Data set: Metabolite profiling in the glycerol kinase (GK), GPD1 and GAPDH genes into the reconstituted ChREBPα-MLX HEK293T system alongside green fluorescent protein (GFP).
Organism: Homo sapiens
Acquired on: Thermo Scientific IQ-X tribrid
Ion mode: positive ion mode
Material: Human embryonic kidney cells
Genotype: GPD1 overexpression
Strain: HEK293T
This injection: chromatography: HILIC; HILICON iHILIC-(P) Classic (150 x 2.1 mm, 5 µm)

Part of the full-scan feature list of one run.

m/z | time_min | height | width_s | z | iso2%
102.055 | 2.73 | 1.4e5 | 16 | - | -
166.098 | 2.73 | 1.2e5 | 56 | - | -
231.084 | 2.73 | 1.2e5 | 12 | - | -
172.153 | 2.73 | 1.0e5 | 84 | - | -
300.156 | 2.73 | 9.7e4 | 12 | - | -
247.058 | 2.73 | 9.3e4 | 11 | - | -
322.107 | 2.73 | 6.7e4 | 14 | - | -
110.071 | 2.73 | 6.3e4 | 14 | - | -
186.076 | 2.73 | 6.2e4 | 22 | - | -
130.050 | 2.73 | 5.3e4 | 16 | - | -
88.039 | 2.73 | 4.5e4 | 11 | - | -
330.166 | 2.73 | 4.1e4 | 13 | - | -
221.096 | 2.73 | 3.5e4 | 6 | - | -
408.369 | 2.73 | 3.3e4 | 54 | - | -
174.076 | 2.76 | 6.0e5 | 35 | 1 | -
124.087 | 2.76 | 5.4e5 | 14 | - | -
189.124 | 2.76 | 4.6e5 | 23 | 1 | -
199.181 | 2.76 | 4.6e5 | 214 | - | -
134.027 | 2.76 | 4.5e5 | 25 | - | -
178.053 | 2.76 | 4.4e5 | 31 | - | -
203.103 | 2.76 | 3.8e5 | 12 | - | -
219.134 | 2.76 | 3.4e5 | 16 | - | -
125.071 | 2.76 | 2.9e5 | 22 | - | -
274.140 | 2.76 | 2.7e5 | 9 | - | -
81.045 | 2.76 | 2.3e5 | 85 | - | -
148.043 | 2.76 | 2.3e5 | 14 | - | -
226.082 | 2.76 | 2.2e5 | 23 | - | -
132.066 | 2.76 | 2.1e5 | 41 | - | -
176.092 | 2.76 | 1.9e5 | 11 | - | -
226.180 | 2.76 | 1.9e5 | 12 | - | -
357.214 | 2.76 | 1.8e5 | 12 | - | -
241.059 | 2.76 | 1.7e5 | 9 | - | -
158.081 | 2.76 | 1.7e5 | 14 | - | -
114.055 | 2.76 | 1.7e5 | 17 | - | -
158.154 | 2.76 | 1.6e5 | 169 | - | -
185.092 | 2.76 | 1.5e5 | 11 | - | -
92.037 | 2.76 | 1.5e5 | 214 | - | -
247.111 | 2.76 | 1.5e5 | 9 | - | -
100.076 | 2.76 | 1.4e5 | 26 | - | -
272.161 | 2.76 | 1.2e5 | 25 | - | -
235.119 | 2.76 | 1.2e5 | 8 | - | -
234.077 | 2.76 | 1.2e5 | 68 | - | -
250.129 | 2.76 | 1.2e5 | 12 | - | -
266.056 | 2.76 | 1.0e5 | 38 | - | -
171.095 | 2.76 | 9.9e4 | 17 | - | -
142.086 | 2.76 | 9.6e4 | 60 | - | -
88.022 | 2.76 | 8.8e4 | 32 | - | -
296.122 | 2.76 | 8.3e4 | 9 | - | -
156.102 | 2.76 | 7.6e4 | 23 | - | -
286.140 | 2.76 | 7.5e4 | 38 | - | -
312.096 | 2.76 | 7.4e4 | 8 | - | -
303.192 | 2.76 | 6.4e4 | 6 | - | -
220.064 | 2.76 | 5.5e4 | 8 | - | -
172.043 | 2.76 | 5.2e4 | 33 | - | -
182.048 | 2.76 | 5.2e4 | 22 | - | -
380.257 | 2.76 | 4.6e4 | 8 | - | -
230.104 | 2.76 | 4.3e4 | 111 | - | -
302.171 | 2.76 | 4.0e4 | 6 | - | -
294.145 | 2.76 | 3.9e4 | 37 | - | -
143.118 | 2.76 | 3.8e4 | 17 | - | -
405.200 | 2.76 | 3.7e4 | 9 | - | -
153.066 | 2.76 | 3.2e4 | 16 | - | -
90.055 | 2.78 | 5.4e5 | 26 | - | -
102.128 | 2.78 | 3.9e5 | 11 | 1 | -
220.128 | 2.78 | 3.8e5 | 14 | - | -
99.055 | 2.78 | 2.7e5 | 29 | - | -
188.092 | 2.78 | 2.4e5 | 11 | - | -
176.038 | 2.78 | 2.2e5 | 41 | - | -
225.085 | 2.78 | 1.7e5 | 11 | - | -
260.161 | 2.78 | 1.7e5 | 25 | - | -
100.112 | 2.78 | 1.4e5 | 99 | - | -
101.071 | 2.78 | 1.2e5 | 42 | - | -
366.214 | 2.78 | 1.2e5 | 11 | - | -
460.357 | 2.78 | 1.1e5 | 11 | - | -
269.161 | 2.78 | 1.0e5 | 11 | - | -
302.150 | 2.78 | 8.1e4 | 12 | - | -
141.066 | 2.78 | 8.0e4 | 9 | - | -
482.406 | 2.78 | 6.5e4 | 34 | - | -
126.055 | 2.78 | 5.8e4 | 17 | - | -
119.090 | 2.78 | 5.7e4 | 114 | - | -
247.129 | 2.78 | 4.2e4 | 20 | - | -
170.072 | 2.81 | 6.1e5 | 9 | - | -
202.180 | 2.81 | 3.1e5 | 16 | - | -
88.112 | 2.81 | 1.8e5 | 138 | - | -
160.097 | 2.81 | 1.3e5 | 26 | - | -
470.214 | 2.81 | 1.2e5 | 9 | - | -
169.498 | 2.81 | 7.8e4 | 9 | - | -
306.264 | 2.81 | 7.8e4 | 38 | - | -
252.109 | 2.81 | 7.1e4 | 11 | - | -
195.081 | 2.81 | 6.7e4 | 11 | - | -
227.103 | 2.81 | 6.5e4 | 25 | - | -
217.082 | 2.81 | 6.2e4 | 29 | - | -
362.048 | 2.81 | 5.7e4 | 25 | - | -
208.133 | 2.81 | 5.6e4 | 19 | - | -
424.364 | 2.81 | 5.2e4 | 12 | - | -
273.059 | 2.81 | 5.2e4 | 9 | - | -
512.416 | 2.81 | 5.1e4 | 15 | - | -
184.061 | 2.81 | 4.5e4 | 19 | - | -
140.071 | 2.81 | 4.3e4 | 30 | - | -
359.327 | 2.81 | 4.2e4 | 12 | - | -
102.066 | 2.81 | 4.0e4 | 77 | - | -
282.120 | 2.81 | 4.0e4 | 12 | - | -
116.143 | 2.81 | 3.4e4 | 42 | - | -
136.022 | 2.81 | 3.3e4 | 51 | - | -
396.182 | 2.84 | 6.6e5 | 9 | - | -
346.145 | 2.84 | 5.2e5 | 8 | - | -
220.131 | 2.84 | 4.9e5 | 20 | - | -
134.060 | 2.84 | 3.2e5 | 9 | - | -
247.167 | 2.84 | 3.1e5 | 19 | 1 | -
242.114 | 2.84 | 2.6e5 | 22 | 1 | -
447.215 | 2.84 | 2.3e5 | 54 | - | -
274.055 | 2.84 | 1.5e5 | 9 | - | -
120.102 | 2.84 | 1.0e5 | 63 | - | -
332.243 | 2.84 | 8.7e4 | 12 | - | -
274.202 | 2.84 | 8.4e4 | 9 | - | -
134.081 | 2.84 | 7.8e4 | 9 | - | -
526.432 | 2.84 | 7.3e4 | 12 | - | -
170.667 | 2.84 | 7.0e4 | 9 | - | -
446.219 | 2.84 | 6.7e4 | 55 | - | -
102.091 | 2.84 | 6.2e4 | 42 | - | -
210.113 | 2.84 | 5.9e4 | 14 | - | -
185.100 | 2.84 | 5.6e4 | 12 | - | -
256.118 | 2.84 | 5.5e4 | 14 | - | -
242.175 | 2.84 | 5.4e4 | 20 | - | -
127.087 | 2.84 | 4.4e4 | 116 | - | -
304.151 | 2.84 | 4.1e4 | 19 | - | -
291.253 | 2.84 | 4.1e4 | 20 | - | -
228.196 | 2.84 | 3.9e4 | 40 | - | -
127.050 | 2.84 | 3.5e4 | 22 | - | -
170.093 | 2.86 | 3.7e5 | 9 | - | -
250.094 | 2.86 | 2.5e5 | 14 | 1 | -
196.078 | 2.86 | 2.5e5 | 12 | - | -
170.098 | 2.86 | 1.4e5 | 9 | - | -
193.108 | 2.86 | 8.7e4 | 9 | - | -
140.082 | 2.86 | 5.0e4 | 17 | - | -
223.108 | 2.86 | 4.7e4 | 6 | - | -
373.209 | 2.86 | 4.0e4 | 32 | - | -
123.055 | 2.91 | 3.2e5 | 6 | - | -
124.076 | 2.91 | 1.3e5 | 14 | - | -
123.941 | 2.91 | 3.5e4 | 17 | - | -
263.096 | 2.94 | 2.0e5 | 12 | - | -
448.219 | 2.94 | 6.1e4 | 20 | - | -
218.067 | 2.96 | 5.4e4 | 11 | - | -
323.096 | 2.96 | 5.4e4 | 29 | - | -
149.082 | 2.96 | 3.3e4 | 6 | - | -
139.915 | 2.99 | 4.7e4 | 20 | - | -
153.066 | 2.99 | 3.5e4 | 24 | - | -
86.060 | 3.04 | 2.9e5 | 17 | - | -
194.118 | 3.04 | 2.1e5 | 66 | - | -
324.092 | 3.04 | 2.0e5 | 40 | 1 | -
148.097 | 3.04 | 1.1e5 | 14 | - | -
233.113 | 3.04 | 3.5e4 | 42 | - | -
220.098 | 3.07 | 5.2e4 | 18 | - | -
112.039 | 3.09 | 5.7e4 | 9 | - | -
133.079 | 3.09 | 4.5e4 | 6 | - | -
113.071 | 3.12 | 6.1e4 | 14 | - | -
105.074 | 3.14 | 6.3e4 | 87 | - | -
216.123 | 3.14 | 6.1e4 | 16 | - | -
208.133 | 3.14 | 5.5e4 | 15 | - | -
258.170 | 3.17 | 2.3e5 | 21 | 1 | -
74.060 | 3.17 | 8.3e4 | 22 | - | -
321.060 | 3.17 | 5.3e4 | 16 | - | -
137.046 | 3.19 | 3.6e5 | 13 | 1 | -
144.138 | 3.22 | 3.6e4 | 15 | - | -
114.068 | 3.27 | 3.4e4 | 26 | - | -
272.186 | 3.32 | 2.4e5 | 24 | 1 | -
246.189 | 3.32 | 9.6e4 | 18 | - | -
304.212 | 3.32 | 8.2e4 | 28 | - | -
110.060 | 3.32 | 6.6e4 | 10 | - | -
182.056 | 3.32 | 6.2e4 | 50 | - | -
215.103 | 3.32 | 5.5e4 | 51 | - | -
286.104 | 3.32 | 5.2e4 | 12 | - | -
302.197 | 3.32 | 3.7e4 | 31 | - | -
249.178 | 3.32 | 3.3e4 | 19 | - | -
206.118 | 3.34 | 5.4e5 | 13 | 1 | -
90.055 | 3.34 | 5.2e5 | 16 | - | -
246.185 | 3.34 | 2.2e5 | 21 | 1 | -
187.097 | 3.34 | 8.0e4 | 19 | - | -
154.061 | 3.34 | 7.8e4 | 13 | - | -
151.061 | 3.41 | 2.0e5 | 7 | - | -
283.104 | 3.41 | 9.0e4 | 16 | - | -
461.211 | 3.44 | 7.8e4 | 38 | - | -
470.200 | 3.44 | 3.3e4 | 31 | - | -
98.024 | 3.46 | 4.9e4 | 45 | - | -
246.158 | 3.49 | 1.1e5 | 25 | - | -
246.115 | 3.49 | 9.6e4 | 49 | - | -
103.087 | 3.49 | 9.2e4 | 10 | - | -
116.034 | 3.49 | 6.6e4 | 41 | - | -
352.106 | 3.49 | 5.8e4 | 22 | - | -
484.174 | 3.49 | 4.9e4 | 31 | - | -
339.122 | 3.49 | 4.8e4 | 25 | - | -
468.200 | 3.49 | 4.3e4 | 32 | - | -
90.055 | 3.51 | 6.1e5 | 16 | 1 | -
356.092 | 3.51 | 3.7e5 | 35 | 1 | 8
86.060 | 3.51 | 3.5e5 | 19 | - | -
230.085 | 3.51 | 2.8e5 | 10 | 1 | -
81.045 | 3.51 | 2.5e5 | 123 | - | -
221.116 | 3.51 | 2.3e5 | 46 | - | -
99.055 | 3.51 | 2.1e5 | 22 | - | -
125.071 | 3.51 | 2.1e5 | 6 | - | -
485.171 | 3.51 | 1.9e5 | 37 | 1 | -
340.118 | 3.51 | 1.8e5 | 35 | - | -
469.197 | 3.51 | 1.8e5 | 37 | - | -
289.034 | 3.51 | 1.1e5 | 12 | - | -
355.095 | 3.51 | 9.3e4 | 37 | - | -
296.030 | 3.51 | 4.3e4 | 23 | - | -
378.074 | 3.51 | 3.3e4 | 25 | - | -
251.078 | 3.54 | 4.6e5 | 10 | 1 | -
184.097 | 3.54 | 2.7e5 | 59 | - | -
137.046 | 3.54 | 2.7e5 | 12 | 1 | -
175.108 | 3.54 | 1.7e5 | 18 | 1 | -
280.056 | 3.54 | 5.4e4 | 31 | - | -
273.060 | 3.54 | 5.0e4 | 10 | - | -
221.134 | 3.54 | 4.4e4 | 25 | - | -
150.113 | 3.56 | 3.7e5 | 10 | 1 | -
220.102 | 3.56 | 1.4e5 | 48 | - | -
129.102 | 3.56 | 3.8e4 | 13 | - | -
128.071 | 3.58 | 2.6e5 | 65 | - | -
86.096 | 3.58 | 2.1e5 | 7 | 1 | -
220.128 | 3.61 | 5.3e5 | 26 | - | -
220.105 | 3.61 | 4.0e5 | 60 | - | -
312.131 | 3.61 | 3.9e5 | 13 | 1 | -
172.097 | 3.61 | 2.4e5 | 13 | 1 | -
217.119 | 3.61 | 2.3e5 | 26 | 1 | -
248.128 | 3.61 | 1.9e5 | 16 | - | -
317.139 | 3.61 | 1.9e5 | 42 | - | -
295.048 | 3.61 | 1.8e5 | 6 | - | -
224.128 | 3.61 | 1.5e5 | 16 | - | -
436.230 | 3.61 | 1.2e5 | 32 | - | -
400.245 | 3.61 | 9.2e4 | 59 | - | -
365.208 | 3.61 | 8.2e4 | 55 | - | -
133.079 | 3.61 | 6.1e4 | 53 | - | -
134.111 | 3.61 | 5.8e4 | 7 | - | -
421.200 | 3.61 | 5.6e4 | 32 | - | -
316.151 | 3.61 | 5.3e4 | 34 | - | -
262.074 | 3.61 | 4.4e4 | 26 | - | -
126.091 | 3.61 | 3.4e4 | 19 | - | -
302.171 | 3.61 | 3.3e4 | 29 | - | -
282.107 | 3.61 | 3.2e4 | 10 | - | -
162.076 | 3.63 | 4.3e5 | 25 | 1 | -
134.122 | 3.63 | 1.4e5 | 10 | - | -
264.145 | 3.63 | 9.2e4 | 17 | - | -
180.088 | 3.63 | 6.4e4 | 15 | - | -
280.097 | 3.63 | 3.5e4 | 53 | - | -
82.053 | 3.66 | 5.9e4 | 154 | - | -
361.215 | 3.66 | 3.9e4 | 10 | - | -
260.125 | 3.66 | 3.6e4 | 15 | - | -
86.097 | 3.68 | 3.1e5 | 9 | - | -
232.136 | 3.68 | 2.8e5 | 25 | 1 | -
144.066 | 3.68 | 2.2e5 | 28 | 1 | -
231.139 | 3.68 | 8.3e4 | 10 | - | -
192.087 | 3.68 | 6.8e4 | 23 | - | -
405.200 | 3.68 | 4.3e4 | 19 | - | -
369.214 | 3.68 | 4.2e4 | 12 | - | -
245.113 | 3.68 | 4.0e4 | 19 | - | -
160.114 | 3.68 | 3.9e4 | 10 | - | -
452.395 | 3.68 | 3.9e4 | 15 | - | -
157.134 | 3.68 | 3.6e4 | 29 | - | -
112.076 | 3.68 | 3.5e4 | 29 | - | -
144.982 | 3.71 | 4.1e5 | 75 | - | -
229.103 | 3.71 | 2.7e5 | 59 | - | -
125.071 | 3.71 | 2.6e5 | 17 | - | -
99.055 | 3.71 | 2.5e5 | 22 | - | -
377.146 | 3.71 | 2.4e5 | 16 | 1 | -
203.139 | 3.71 | 2.3e5 | 23 | 1 | -
239.139 | 3.71 | 1.7e5 | 22 | - | -
194.154 | 3.71 | 1.3e5 | 105 | - | -
238.108 | 3.71 | 1.1e5 | 17 | - | -
310.202 | 3.71 | 9.4e4 | 23 | - | -
266.139 | 3.71 | 7.6e4 | 18 | - | -
237.124 | 3.71 | 7.1e4 | 31 | - | -
112.087 | 3.71 | 6.5e4 | 108 | - | -
111.055 | 3.71 | 6.3e4 | 118 | - | -
383.219 | 3.71 | 4.4e4 | 25 | - | -
468.390 | 3.71 | 4.2e4 | 78 | - | -
277.095 | 3.71 | 4.1e4 | 20 | - | -
240.160 | 3.71 | 3.5e4 | 58 | - | -
104.107 | 3.73 | 3.2e5 | 50 | 1 | -
257.114 | 3.73 | 2.5e5 | 12 | - | -
209.129 | 3.73 | 1.5e5 | 16 | - | -
219.080 | 3.73 | 1.5e5 | 15 | - | -
155.082 | 3.73 | 1.4e5 | 25 | - | -
172.074 | 3.73 | 5.1e4 | 15 | - | -
252.025 | 3.73 | 4.8e4 | 13 | - | -
402.188 | 3.73 | 3.5e4 | 18 | - | -
117.066 | 3.75 | 4.4e4 | 112 | - | -
421.174 | 3.75 | 3.9e4 | 16 | - | -
121.966 | 3.78 | 7.3e4 | 61 | - | -
117.074 | 3.78 | 5.1e4 | 121 | - | -
104.107 | 3.80 | 3.8e5 | 12 | 1 | -
176.092 | 3.80 | 3.4e5 | 16 | 1 | -
187.058 | 3.80 | 3.0e5 | 10 | - | -
203.032 | 3.80 | 2.5e5 | 10 | - | -
295.049 | 3.80 | 2.0e5 | 6 | - | -
146.980 | 3.80 | 1.7e5 | 92 | - | -
427.037 | 3.80 | 1.7e5 | 7 | - | -
223.027 | 3.80 | 1.5e5 | 6 | - | -
236.128 | 3.80 | 1.5e5 | 18 | - | -
343.198 | 3.80 | 1.4e5 | 29 | - | -
151.006 | 3.80 | 9.2e4 | 4 | - | -
352.199 | 3.80 | 8.6e4 | 17 | - | -
290.117 | 3.80 | 7.5e4 | 16 | - | -
444.063 | 3.80 | 6.3e4 | 7 | - | -
245.150 | 3.80 | 5.8e4 | 31 | - | -
341.183 | 3.80 | 4.5e4 | 12 | - | -
100.039 | 3.80 | 4.3e4 | 16 | - | -
454.186 | 3.83 | 5.1e5 | 6 | - | -
128.071 | 3.83 | 4.6e5 | 15 | - | -
196.097 | 3.83 | 4.3e5 | 4 | - | -
180.077 | 3.83 | 4.2e5 | 4 | - | -
158.081 | 3.83 | 3.3e5 | 18 | - | -
147.065 | 3.83 | 3.1e5 | 12 | - | -
208.064 | 3.83 | 2.8e5 | 6 | - | -
199.085 | 3.83 | 2.5e5 | 4 | - | -
119.070 | 3.83 | 2.5e5 | 12 | - | -
103.039 | 3.83 | 2.5e5 | 12 | - | -
204.123 | 3.83 | 2.4e5 | 15 | - | -
120.066 | 3.83 | 2.3e5 | 24 | - | -
102.055 | 3.83 | 2.3e5 | 7 | - | -
138.066 | 3.83 | 2.1e5 | 6 | - | -
346.162 | 3.83 | 2.1e5 | 7 | - | -
196.058 | 3.83 | 2.0e5 | 4 | - | -
255.146 | 3.83 | 1.9e5 | 7 | - | -
329.182 | 3.83 | 1.9e5 | 13 | - | -
212.032 | 3.83 | 1.8e5 | 4 | - | -
205.119 | 3.83 | 1.5e5 | 7 | - | -
373.209 | 3.83 | 1.5e5 | 7 | - | -
87.044 | 3.83 | 1.4e5 | 19 | - | -
189.087 | 3.83 | 1.2e5 | 4 | - | -
328.151 | 3.83 | 1.1e5 | 7 | - | -
100.076 | 3.83 | 1.1e5 | 12 | - | -
384.118 | 3.83 | 9.3e4 | 13 | - | -
278.117 | 3.83 | 9.2e4 | 6 | - | -
289.122 | 3.83 | 8.8e4 | 7 | - | -
160.097 | 3.83 | 8.8e4 | 6 | - | -
290.143 | 3.83 | 8.2e4 | 4 | - | -
284.161 | 3.83 | 7.6e4 | 7 | - | -
211.069 | 3.83 | 7.5e4 | 4 | - | -
727.388 | 3.83 | 7.5e4 | 13 | - | -
159.077 | 3.83 | 7.3e4 | 28 | - | -
368.144 | 3.83 | 7.2e4 | 7 | - | -
222.080 | 3.83 | 7.0e4 | 4 | - | -
347.193 | 3.83 | 6.9e4 | 6 | - | -
306.112 | 3.83 | 6.7e4 | 4 | - | -
227.043 | 3.83 | 6.2e4 | 6 | - | -
360.214 | 3.83 | 6.2e4 | 4 | - | -
160.061 | 3.83 | 6.0e4 | 6 | - | -
326.183 | 3.83 | 5.3e4 | 7 | - | -
240.123 | 3.83 | 5.1e4 | 4 | - | -
414.236 | 3.83 | 4.1e4 | 10 | - | -
212.103 | 3.83 | 4.0e4 | 12 | - | -
193.065 | 3.83 | 3.8e4 | 6 | - | -
201.053 | 3.85 | 6.0e5 | 6 | - | -
148.061 | 3.85 | 6.0e5 | 6 | - | -
246.145 | 3.85 | 3.2e5 | 7 | - | -
290.135 | 3.85 | 2.3e5 | 6 | - | -
301.176 | 3.85 | 2.3e5 | 6 | - | -
310.129 | 3.85 | 2.1e5 | 7 | - | -
272.161 | 3.85 | 2.0e5 | 6 | - | -
276.127 | 3.85 | 1.4e5 | 4 | - | -
185.092 | 3.85 | 8.4e4 | 12 | - | -
204.087 | 3.85 | 7.1e4 | 29 | - | -
302.171 | 3.85 | 5.4e4 | 6 | - | -
164.038 | 3.88 | 4.0e5 | 7 | - | -
142.063 | 3.88 | 3.7e5 | 6 | - | -
631.804 | 3.88 | 3.3e5 | 7 | - | -
224.074 | 3.88 | 2.5e5 | 12 | - | -
160.043 | 3.88 | 1.7e5 | 6 | - | -
232.176 | 3.88 | 1.4e5 | 15 | - | -
232.129 | 3.88 | 8.9e4 | 17 | - | -
175.108 | 3.88 | 8.2e4 | 10 | - | -
253.118 | 3.88 | 5.9e4 | 13 | - | -
96.068 | 3.88 | 5.6e4 | 6 | - | -
160.133 | 3.88 | 4.4e4 | 12 | - | -
290.197 | 3.88 | 4.0e4 | 12 | - | -
443.214 | 3.88 | 3.3e4 | 23 | - | -
114.055 | 3.90 | 5.2e5 | 8 | - | -
173.081 | 3.90 | 4.3e5 | 13 | 1 | -
400.220 | 3.90 | 2.9e5 | 7 | - | -
146.027 | 3.90 | 2.6e5 | 7 | - | -
257.054 | 3.90 | 1.6e5 | 6 | - | -
207.124 | 3.90 | 1.4e5 | 21 | - | -
130.050 | 3.90 | 1.3e5 | 7 | - | -
275.161 | 3.90 | 1.2e5 | 7 | - | -
241.080 | 3.90 | 1.0e5 | 6 | - | -
248.094 | 3.90 | 8.4e4 | 6 | - | -
207.998 | 3.90 | 7.1e4 | 5 | - | -
106.050 | 3.90 | 6.4e4 | 11 | - | -
231.098 | 3.90 | 5.9e4 | 12 | - | -
232.188 | 3.90 | 5.0e4 | 20 | - | -
210.133 | 3.90 | 4.7e4 | 16 | - | -
302.135 | 3.90 | 4.6e4 | 12 | - | -
335.160 | 3.90 | 3.9e4 | 7 | - | -
125.090 | 3.90 | 3.6e4 | 53 | - | -
87.055 | 3.90 | 3.4e4 | 8 | - | -
158.118 | 3.93 | 5.1e5 | 12 | 1 | -
233.153 | 3.93 | 4.7e5 | 15 | - | -
85.029 | 3.93 | 2.0e5 | 15 | - | -
269.125 | 3.93 | 1.9e5 | 6 | - | -
219.098 | 3.93 | 1.9e5 | 8 | - | -
